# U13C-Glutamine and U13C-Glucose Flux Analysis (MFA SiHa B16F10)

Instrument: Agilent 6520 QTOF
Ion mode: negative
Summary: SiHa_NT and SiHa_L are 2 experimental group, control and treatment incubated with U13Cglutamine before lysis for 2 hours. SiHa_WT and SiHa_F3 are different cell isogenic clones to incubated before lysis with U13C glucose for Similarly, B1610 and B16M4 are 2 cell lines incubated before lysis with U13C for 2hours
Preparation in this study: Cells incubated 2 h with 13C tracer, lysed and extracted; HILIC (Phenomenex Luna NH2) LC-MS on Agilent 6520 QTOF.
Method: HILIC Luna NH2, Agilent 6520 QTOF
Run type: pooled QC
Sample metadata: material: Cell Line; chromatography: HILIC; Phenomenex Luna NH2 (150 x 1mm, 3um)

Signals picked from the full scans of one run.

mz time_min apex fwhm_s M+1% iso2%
655.109 17.25 3.4e3 22 - -
638.144 17.25 1.3e3 17 - -
311.093 17.27 2.0e3 34 - -
444.959 17.27 1.3e3 29 - -
573.116 17.29 3.0e3 19 30 23
264.010 17.29 2.8e3 65 - -
96.972 17.29 2.6e3 28 - -
806.991 17.29 1.3e3 76 - -
354.856 17.30 2.0e3 28 - -
650.104 17.30 1.9e3 25 - -
332.882 17.30 1.7e3 11 - -
331.902 17.30 1.5e3 21 - -
414.867 17.30 1.5e3 8 - -
636.135 17.30 1.5e3 23 - -
306.573 17.32 1.7e3 21 - -
442.866 17.32 1.5e3 30 - -
468.845 17.32 1.1e3 10 - -
176.940 17.34 3.9e3 23 - -
235.915 17.34 3.8e3 20 - -
253.022 17.34 2.5e3 75 - -
374.858 17.34 2.3e3 34 26 76
412.827 17.34 1.7e3 39 - -
369.008 17.34 1.6e3 16 - -
316.870 17.34 1.6e3 24 - -
376.848 17.34 1.6e3 28 - -
358.876 17.34 1.2e3 7 - -
253.925 17.35 2.3e3 19 - -
198.918 17.35 2.1e3 20 - -
369.012 17.35 1.7e3 9 - -
450.830 17.35 1.6e3 21 - -
520.841 17.35 1.3e3 19 - -
348.911 17.35 1.2e3 25 - -
175.949 17.37 3.4e3 20 - -
356.889 17.37 2.2e3 5 28 -
432.825 17.37 1.7e3 28 - -
392.849 17.37 1.7e3 12 - -
578.817 17.37 1.4e3 80 - -
486.856 17.37 1.2e3 21 - -
520.843 17.37 1.2e3 21 - -
254.917 17.39 3.6e3 20 - -
196.929 17.39 3.1e3 16 - -
408.880 17.39 2.4e3 25 - -
271.100 17.39 2.4e3 27 - -
296.879 17.39 2.2e3 18 - -
260.915 17.39 1.8e3 28 - -
278.918 17.39 1.8e3 22 - -
216.928 17.40 4.1e3 20 - -
394.841 17.40 2.3e3 19 - -
318.884 17.40 1.6e3 28 - -
198.962 17.40 1.4e3 14 - -
415.871 17.40 1.2e3 26 - -
398.859 17.42 3.9e3 26 - -
334.874 17.42 3.1e3 26 - -
416.866 17.42 3.1e3 22 - -
476.834 17.42 3.0e3 25 - -
295.884 17.42 1.8e3 23 - -
311.903 17.42 1.3e3 38 - -
214.931 17.44 2.9e3 20 - -
312.980 17.44 2.3e3 11 - -
392.845 17.44 1.5e3 11 - -
78.961 17.45 3.1e3 21 - -
340.986 17.45 1.2e3 32 - -
350.850 17.47 3.5e3 20 - -
658.235 17.47 1.9e3 18 - -
311.096 17.47 1.8e3 51 - -
519.848 17.47 1.3e3 23 - -
330.997 17.47 1.3e3 14 - -
468.839 17.47 1.2e3 6 - -
475.841 17.49 1.6e3 48 - -
373.860 17.49 1.2e3 24 - -
437.973 17.50 1.3e3 57 - -
356.990 17.50 1.2e3 17 - -
397.868 17.52 2.5e3 9 - -
175.952 17.52 2.0e3 11 - -
356.997 17.52 1.2e3 35 - -
176.934 17.54 3.1e3 5 - -
414.872 17.54 2.1e3 10 - -
534.809 17.54 1.5e3 42 - -
274.891 17.55 3.6e3 21 - -
410.817 17.55 1.3e3 25 - -
350.858 17.57 3.5e3 16 - -
275.100 17.57 3.2e3 29 - -
254.959 17.57 2.2e3 10 - -
116.929 17.57 1.7e3 6 - -
318.889 17.57 1.6e3 10 - -
447.276 17.57 1.2e3 7 - -
270.936 17.59 2.1e3 8 - -
265.008 17.59 2.0e3 59 - -
248.061 17.59 1.7e3 13 - -
312.988 17.59 1.7e3 13 - -
308.088 17.60 3.5e3 20 - -
440.874 17.60 3.2e3 119 33 -
116.930 17.60 2.6e3 18 - -
439.876 17.60 1.6e3 45 - -
354.855 17.60 1.2e3 20 - -
176.984 17.62 3.4e3 43 - -
273.883 17.64 2.3e3 12 - -
983.001 17.64 1.3e3 137 - -
132.032 17.64 1.2e3 26 - -
177.035 17.65 2.1e3 14 - -
